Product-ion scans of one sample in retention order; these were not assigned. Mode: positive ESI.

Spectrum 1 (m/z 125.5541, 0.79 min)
78.997[526]
80.987[323]
84.961[999]
87.031[346]
88.971[388]
105.037[480]
106.990[304]
110.973[323]
114.043[400]
120.983[476]

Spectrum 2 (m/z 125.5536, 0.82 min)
82.064[711]
88.952[561]
96.034[505]
97.009[597]
99.003[531]
105.042[999]
107.013[185]
114.047[783]
117.051[623]
120.981[448]

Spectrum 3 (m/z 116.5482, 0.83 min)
87.030[259]
96.034[360]
97.003[56]
105.038[828]
114.043[999]

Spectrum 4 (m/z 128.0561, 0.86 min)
87.029[127]
96.032[118]
96.047[40]
99.004[36]
105.038[338]
107.032[40]
114.044[999]
114.072[48]
115.008[48]
117.048[162]

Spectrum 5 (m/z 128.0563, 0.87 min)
96.034[212]
96.998[122]
105.039[973]
114.045[999]
115.008[240]
115.045[95]
117.050[117]
118.050[91]
123.050[171]
126.054[104]

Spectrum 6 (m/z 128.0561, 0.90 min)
88.024[71]
96.035[239]
105.039[999]
114.045[319]
115.007[251]
115.060[66]
117.049[69]
123.050[82]
126.057[229]

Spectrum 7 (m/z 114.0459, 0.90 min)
87.022[604]
96.032[404]
105.038[999]
114.043[355]

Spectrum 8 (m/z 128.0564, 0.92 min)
80.996[120]
87.028[106]
96.035[122]
105.023[131]
105.039[949]
105.100[104]
114.044[999]
115.008[266]
123.050[204]
126.057[135]

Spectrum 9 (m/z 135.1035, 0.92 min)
88.041[118]
91.055[120]
114.038[37]
117.090[999]
118.007[32]
129.977[95]
135.104[104]

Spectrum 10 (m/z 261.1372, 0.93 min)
132.107[110]
162.938[103]
189.042[133]
197.126[369]
209.068[108]
219.059[312]
222.056[121]
237.066[623]
238.067[134]
243.135[999]

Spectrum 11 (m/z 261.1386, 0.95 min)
132.109[201]
184.010[141]
191.058[314]
192.984[133]
202.935[138]
219.054[190]
221.013[156]
237.063[560]
243.133[999]
255.928[140]

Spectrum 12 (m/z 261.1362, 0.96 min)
132.100[218]
191.058[231]
197.129[190]
209.072[478]
219.055[835]
220.004[167]
237.065[263]
243.134[999]
244.143[190]
249.994[150]

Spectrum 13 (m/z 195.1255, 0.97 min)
89.059[257]
137.037[123]
154.073[129]
158.972[444]
176.980[999]
177.068[115]
177.975[119]
178.114[118]
186.078[175]
195.123[399]

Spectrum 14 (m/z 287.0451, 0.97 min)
154.076[999]
157.085[619]
158.086[235]
207.038[218]
209.075[204]
214.041[244]
241.035[903]
259.049[218]
274.914[225]
287.048[206]

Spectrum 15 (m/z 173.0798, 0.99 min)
85.966[124]
106.962[114]
128.021[95]
138.995[109]
142.986[135]
152.058[152]
154.075[999]
156.960[157]
164.006[98]
173.080[584]

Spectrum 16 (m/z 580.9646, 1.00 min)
272.896[377]
314.856[509]
350.881[301]
368.882[297]
388.990[297]
410.837[500]
428.855[999]
446.863[355]
466.967[310]
580.961[364]

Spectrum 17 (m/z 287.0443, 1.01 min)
154.075[501]
157.081[610]
157.104[280]
173.046[185]
210.987[168]
215.891[166]
241.034[999]
259.045[245]
264.912[212]
287.048[238]

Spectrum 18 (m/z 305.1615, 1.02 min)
189.045[139]
205.049[97]
233.079[116]
245.093[112]
249.943[128]
267.910[136]
286.930[88]
294.819[93]
303.140[124]
305.158[999]

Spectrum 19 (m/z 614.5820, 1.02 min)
154.075[999]
156.066[225]
375.819[234]
458.836[228]
479.982[236]
488.975[273]
492.922[225]
506.956[269]
547.537[407]
610.854[236]

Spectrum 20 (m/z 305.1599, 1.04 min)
84.079[115]
191.108[110]
211.062[239]
222.969[137]
226.081[138]
260.031[143]
269.921[125]
278.924[116]
283.046[108]
305.157[999]

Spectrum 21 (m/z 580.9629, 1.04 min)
370.970[703]
374.826[759]
410.837[470]
411.854[483]
428.852[460]
446.863[519]
466.959[559]
484.975[697]
502.981[621]
580.956[999]

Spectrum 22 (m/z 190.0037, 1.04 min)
84.961[386]
120.985[255]
134.938[186]
143.996[570]
152.955[253]
162.008[586]
170.961[999]
172.994[215]
179.063[191]
181.041[172]

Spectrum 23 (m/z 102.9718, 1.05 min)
84.960[999]
88.022[378]
94.995[46]
97.027[233]
97.990[296]
100.034[255]
102.972[247]

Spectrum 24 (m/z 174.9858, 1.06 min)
96.998[82]
124.999[77]
126.023[94]
134.978[80]
144.025[97]
154.073[106]
156.968[170]
158.978[109]
172.963[115]
174.984[999]

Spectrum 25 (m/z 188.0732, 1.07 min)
125.984[106]
128.022[123]
134.945[103]
146.060[457]
147.061[180]
152.949[156]
153.975[109]
170.968[138]
179.968[153]
188.071[999]

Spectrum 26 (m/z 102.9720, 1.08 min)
84.960[999]
88.957[248]
94.991[316]
97.028[533]
102.971[804]

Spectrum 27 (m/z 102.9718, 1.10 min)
79.064[37]
84.961[999]
88.025[92]
97.028[177]
98.989[32]
100.036[139]
102.970[308]

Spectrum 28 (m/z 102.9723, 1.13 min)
84.961[999]
85.964[547]
88.024[221]
102.971[154]

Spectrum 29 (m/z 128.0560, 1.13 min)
78.024[421]
84.961[320]
87.027[549]
88.031[352]
99.003[301]
104.970[309]
105.037[999]
114.000[381]
114.045[756]
118.036[305]

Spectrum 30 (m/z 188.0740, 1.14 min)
93.064[304]
118.069[313]
134.937[501]
146.059[611]
149.013[331]
152.953[370]
153.092[322]
170.963[999]
184.963[328]
188.070[963]

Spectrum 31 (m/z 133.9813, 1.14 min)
116.006[151]
117.092[230]
118.051[77]
124.992[241]
133.979[999]

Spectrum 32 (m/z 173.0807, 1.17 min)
96.996[276]
105.037[151]
120.985[162]
133.978[389]
142.983[243]
151.030[143]
156.974[169]
159.970[120]
169.085[169]
173.080[999]

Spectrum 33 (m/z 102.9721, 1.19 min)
84.960[999]
85.963[104]
88.023[127]
97.029[113]
102.974[107]

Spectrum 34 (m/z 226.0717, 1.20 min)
115.079[136]
138.964[65]
157.088[100]
184.966[293]
190.940[97]
202.946[69]
207.138[78]
209.959[76]
213.031[84]
226.070[999]

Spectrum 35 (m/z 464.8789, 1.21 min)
274.913[358]
332.860[287]
335.360[244]
350.878[268]
369.882[300]
376.841[248]
392.823[375]
410.842[304]
428.859[244]
446.863[999]

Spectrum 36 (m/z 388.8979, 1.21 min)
228.035[546]
240.936[462]
289.142[466]
317.198[479]
336.870[999]
348.874[533]
352.867[608]
370.876[715]
371.183[497]
386.896[746]

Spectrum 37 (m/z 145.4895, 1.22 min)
85.965[404]
106.962[380]
107.961[313]
124.974[808]
124.990[369]
125.986[334]
133.982[860]
134.114[404]
134.982[324]
142.984[999]

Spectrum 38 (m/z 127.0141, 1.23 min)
78.037[628]
94.032[506]
99.006[954]
99.029[628]
104.032[615]
104.922[775]
105.039[999]
112.991[557]
114.049[833]
125.015[532]

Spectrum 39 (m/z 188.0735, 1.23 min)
107.098[133]
118.063[140]
119.070[122]
134.939[150]
143.997[119]
146.058[359]
147.063[168]
152.950[256]
162.013[256]
188.073[999]

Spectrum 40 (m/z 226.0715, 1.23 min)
164.923[186]
166.957[137]
184.095[207]
186.090[137]
192.957[155]
194.000[162]
197.079[168]
202.990[191]
207.984[317]
226.070[999]

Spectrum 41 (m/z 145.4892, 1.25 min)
98.986[493]
99.957[432]
115.970[999]
118.061[420]
122.021[463]
124.974[683]
128.021[818]
134.941[316]
135.972[407]
142.984[882]

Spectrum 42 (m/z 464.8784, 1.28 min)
332.866[433]
368.890[491]
374.833[677]
392.837[448]
428.852[515]
429.858[455]
446.864[999]
447.863[284]
448.860[312]
464.876[546]

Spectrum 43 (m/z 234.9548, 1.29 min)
171.036[49]
191.116[48]
206.983[53]
216.053[76]
216.942[171]
217.943[48]
219.055[268]
223.084[101]
230.943[55]
234.952[999]

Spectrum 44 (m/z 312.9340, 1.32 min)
217.057[198]
237.063[200]
258.894[493]
260.917[230]
275.775[206]
276.907[413]
277.892[191]
278.908[324]
290.898[265]
294.914[999]

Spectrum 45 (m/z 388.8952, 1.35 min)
207.132[614]
240.100[999]
282.853[681]
290.852[653]
310.923[593]
354.177[581]
354.889[977]
355.859[702]
366.879[714]
369.931[620]

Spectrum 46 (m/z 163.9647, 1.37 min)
85.961[280]
89.061[254]
96.995[318]
124.974[999]
127.040[238]
128.988[183]
135.011[238]
138.996[370]
142.979[312]
154.956[340]

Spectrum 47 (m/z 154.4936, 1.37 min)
84.962[690]
87.048[463]
115.970[731]
124.974[999]
132.046[836]
134.996[584]
136.080[584]
142.989[796]
146.031[544]

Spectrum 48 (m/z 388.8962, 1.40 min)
243.138[302]
293.119[423]
304.947[305]
325.868[394]
330.888[320]
336.869[429]
354.866[400]
370.882[619]
387.232[288]
388.891[999]

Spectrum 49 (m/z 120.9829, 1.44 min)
84.960[999]
102.972[461]
103.078[48]
104.935[24]
105.068[39]
119.024[48]
120.981[412]

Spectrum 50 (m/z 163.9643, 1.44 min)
127.987[544]
145.002[999]

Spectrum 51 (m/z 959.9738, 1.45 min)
157.084[232]
383.159[335]
516.786[195]
530.735[350]
677.488[332]
719.218[284]
815.121[265]
940.970[229]
950.044[376]
959.964[999]

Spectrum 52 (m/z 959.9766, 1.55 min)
554.734[78]
751.857[40]
767.581[97]
806.168[85]
825.957[73]
828.686[165]
857.663[103]
883.663[101]
957.508[49]
959.962[999]

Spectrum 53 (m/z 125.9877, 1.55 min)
84.960[999]
87.026[305]
89.964[357]
96.995[393]
98.999[835]
99.989[325]
102.972[221]
106.964[501]
114.042[498]
120.028[329]

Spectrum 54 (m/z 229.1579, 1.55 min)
116.072[620]
132.102[276]
165.126[317]
191.946[284]
192.946[322]
195.060[187]
209.949[144]
211.105[203]
226.946[233]
229.158[999]

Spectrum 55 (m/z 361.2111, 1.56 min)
119.085[744]
169.087[450]
230.113[999]
237.122[585]
243.134[577]
263.926[641]
303.954[450]
331.222[569]
337.886[406]
338.908[410]

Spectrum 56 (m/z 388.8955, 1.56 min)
155.083[502]
240.096[999]
248.191[732]
292.899[667]
314.853[681]
318.864[576]
334.860[888]
359.246[700]
370.880[695]
372.192[548]

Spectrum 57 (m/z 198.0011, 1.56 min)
126.042[886]
162.938[233]
174.982[939]
178.975[513]
181.072[473]
184.956[526]
188.970[426]
194.938[739]
194.994[999]
198.004[913]

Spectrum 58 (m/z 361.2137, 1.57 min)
230.113[740]
237.125[241]
238.982[193]
242.146[178]
276.903[165]
337.393[244]
338.117[209]
339.390[195]
344.187[259]
361.212[999]

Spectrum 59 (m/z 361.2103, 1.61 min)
230.113[999]
233.897[195]
242.153[195]
244.132[170]
262.917[180]
269.925[162]
279.884[213]
282.855[172]
294.784[165]
359.430[220]

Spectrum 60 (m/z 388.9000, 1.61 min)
297.925[260]
334.861[360]
341.246[288]
350.877[364]
353.880[314]
354.890[639]
368.886[377]
370.881[565]
371.193[308]
388.897[999]

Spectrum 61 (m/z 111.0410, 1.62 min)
80.910[185]
88.028[800]
91.030[721]
91.936[119]
96.012[986]
99.014[999]
111.041[536]

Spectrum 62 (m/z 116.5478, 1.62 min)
95.524[864]
105.519[999]
106.496[766]
114.044[774]
114.146[90]

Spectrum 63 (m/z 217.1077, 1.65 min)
86.093[57]
157.081[79]
158.970[38]
174.978[53]
180.947[53]
191.073[41]
198.956[102]
209.025[43]
209.067[89]
217.105[999]

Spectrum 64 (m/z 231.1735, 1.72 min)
95.086[108]
150.924[130]
179.083[130]
185.166[153]
188.120[97]
196.957[101]
204.013[137]
205.039[129]
207.939[188]
231.172[999]

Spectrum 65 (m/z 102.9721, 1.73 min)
84.959[999]
88.023[399]
102.972[118]

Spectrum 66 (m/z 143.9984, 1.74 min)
84.961[999]
102.980[92]
120.024[276]
121.984[78]
122.015[150]
124.974[323]
125.102[78]
125.968[93]
125.993[125]
144.000[213]

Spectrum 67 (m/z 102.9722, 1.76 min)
79.018[653]
84.961[999]
88.025[339]
97.028[245]
102.970[173]

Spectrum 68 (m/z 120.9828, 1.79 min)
79.019[54]
84.960[999]
84.988[44]
102.971[710]
104.000[35]
104.972[47]
111.041[58]
120.981[564]

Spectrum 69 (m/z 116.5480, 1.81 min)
105.038[432]
114.046[999]

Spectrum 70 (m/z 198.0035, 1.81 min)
92.953[294]
156.976[610]
174.110[444]
174.984[877]
176.979[481]
181.040[260]
181.989[349]
182.970[331]
189.951[294]
198.002[999]

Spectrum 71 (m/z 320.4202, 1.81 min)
174.972[308]
205.923[383]
232.934[446]
233.064[348]
241.943[379]
248.936[340]
258.879[517]
277.098[999]
295.107[920]
299.897[387]

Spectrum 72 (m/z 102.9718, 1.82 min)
84.960[999]
88.025[371]
97.030[339]
102.971[865]

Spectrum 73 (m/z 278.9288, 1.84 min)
163.029[914]
191.975[478]
212.919[469]
223.889[478]
224.891[459]
231.931[473]
250.940[843]
251.081[999]
260.923[649]
269.927[544]

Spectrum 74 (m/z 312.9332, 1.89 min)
101.050[138]
181.109[140]
258.895[265]
271.909[158]
276.911[429]
294.918[353]
296.895[129]
303.241[169]
310.058[169]
312.931[999]

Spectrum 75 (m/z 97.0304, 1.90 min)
86.053[999]

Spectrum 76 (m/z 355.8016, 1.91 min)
138.089[873]
197.020[962]
220.878[962]
231.087[836]
311.104[814]
319.093[821]
322.920[829]
337.102[917]
338.913[932]
349.803[999]

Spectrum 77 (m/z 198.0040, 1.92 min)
123.043[388]
138.965[392]
146.029[338]
156.047[538]
170.971[397]
174.984[999]
175.971[584]
177.021[411]
192.008[511]
193.005[374]

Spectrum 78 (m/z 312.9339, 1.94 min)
101.058[182]
186.898[189]
251.043[173]
251.090[166]
263.887[293]
276.906[193]
283.916[202]
294.915[439]
295.180[184]
312.937[999]

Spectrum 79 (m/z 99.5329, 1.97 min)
79.019[159]
88.024[999]
97.029[334]

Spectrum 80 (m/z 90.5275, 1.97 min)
88.025[999]
88.127[52]

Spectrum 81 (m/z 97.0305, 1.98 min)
79.541[999]

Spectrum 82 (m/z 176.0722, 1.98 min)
98.985[65]
137.018[46]
138.960[45]
142.984[75]
154.059[210]
156.973[197]
157.960[41]
158.004[43]
173.987[51]
176.072[999]

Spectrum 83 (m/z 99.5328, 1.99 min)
88.023[999]
96.011[267]
97.032[269]

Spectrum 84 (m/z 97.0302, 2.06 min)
96.058[155]
97.007[999]

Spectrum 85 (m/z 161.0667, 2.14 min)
84.963[55]
102.973[21]
120.980[22]
125.986[108]
126.042[18]
138.997[19]
139.055[70]
143.999[73]
148.058[46]
161.065[999]

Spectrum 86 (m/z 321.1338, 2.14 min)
110.067[269]
127.085[269]
201.112[332]
239.932[329]
246.127[290]
247.045[272]
269.911[272]
277.094[592]
280.875[317]
321.131[999]

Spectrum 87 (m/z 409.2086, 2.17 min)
187.905[92]
304.137[100]
347.122[75]
350.887[83]
360.377[154]
370.889[85]
388.889[206]
390.885[85]
397.707[86]
409.206[999]

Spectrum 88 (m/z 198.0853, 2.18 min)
125.984[46]
138.961[42]
154.057[158]
155.063[57]
163.026[42]
174.986[50]
176.072[222]
186.960[69]
187.022[45]
198.084[999]

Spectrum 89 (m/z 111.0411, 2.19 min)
88.025[999]
90.011[347]
97.033[621]
99.011[401]
100.033[382]
109.039[420]

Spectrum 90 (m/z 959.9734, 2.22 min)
564.755[227]
691.242[230]
776.664[242]
815.400[200]
844.995[200]
848.810[224]
876.629[227]
896.242[265]
943.614[218]
959.973[999]

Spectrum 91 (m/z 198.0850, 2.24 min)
138.964[44]
139.036[72]
145.057[155]
170.959[114]
175.986[81]
176.069[378]
180.058[140]
184.178[91]
184.962[110]
198.082[999]

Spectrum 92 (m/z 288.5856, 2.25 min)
221.925[828]
241.030[635]
241.957[635]
242.898[635]
252.041[999]
260.912[836]
268.069[728]
270.923[805]
271.153[735]
277.077[774]

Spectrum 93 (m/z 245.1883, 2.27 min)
86.096[834]
133.095[263]
191.942[653]
207.985[570]
216.965[999]
223.046[488]
228.263[158]
230.932[676]
232.094[541]
236.956[969]

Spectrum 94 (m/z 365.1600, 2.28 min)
120.082[14]
151.097[11]
233.087[12]
250.051[12]
254.017[13]
271.838[13]
321.147[17]
359.170[16]
363.160[18]
365.158[999]

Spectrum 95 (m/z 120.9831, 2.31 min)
84.960[999]
85.000[45]
102.970[238]
103.945[27]
104.006[25]
120.981[426]

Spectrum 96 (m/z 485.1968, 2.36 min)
332.860[586]
351.131[422]
369.885[390]
374.816[528]
376.814[431]
428.851[654]
439.185[999]
446.868[484]
464.871[450]
466.831[408]

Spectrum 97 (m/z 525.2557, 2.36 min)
331.884[61]
359.878[52]
375.348[71]
437.508[53]
440.169[52]
444.755[74]
463.714[82]
489.320[65]
522.576[61]
525.255[999]

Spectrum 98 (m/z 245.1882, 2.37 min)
86.097[999]
111.015[149]
132.104[372]
191.945[201]
201.947[132]
209.035[122]
209.157[140]
210.948[128]
234.915[148]
245.190[716]

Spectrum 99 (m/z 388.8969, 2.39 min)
148.100[148]
254.875[173]
265.884[213]
310.920[259]
316.856[383]
352.871[168]
368.884[188]
370.879[184]
371.892[164]
388.893[999]

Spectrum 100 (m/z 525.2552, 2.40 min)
292.011[78]
337.906[74]
411.757[77]
431.157[66]
460.802[66]
472.501[71]
502.813[69]
508.499[113]
518.383[90]
525.254[999]

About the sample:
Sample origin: Homo sapiens
MS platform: maXis
Clinical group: healthy
Material: facial skin swab
Method: C18 reverse phase, ESI positive, maXis
Extract: ethanol-water 1:1
Title: Shiseido skin samples
Keywords: skin, beauty products
Repository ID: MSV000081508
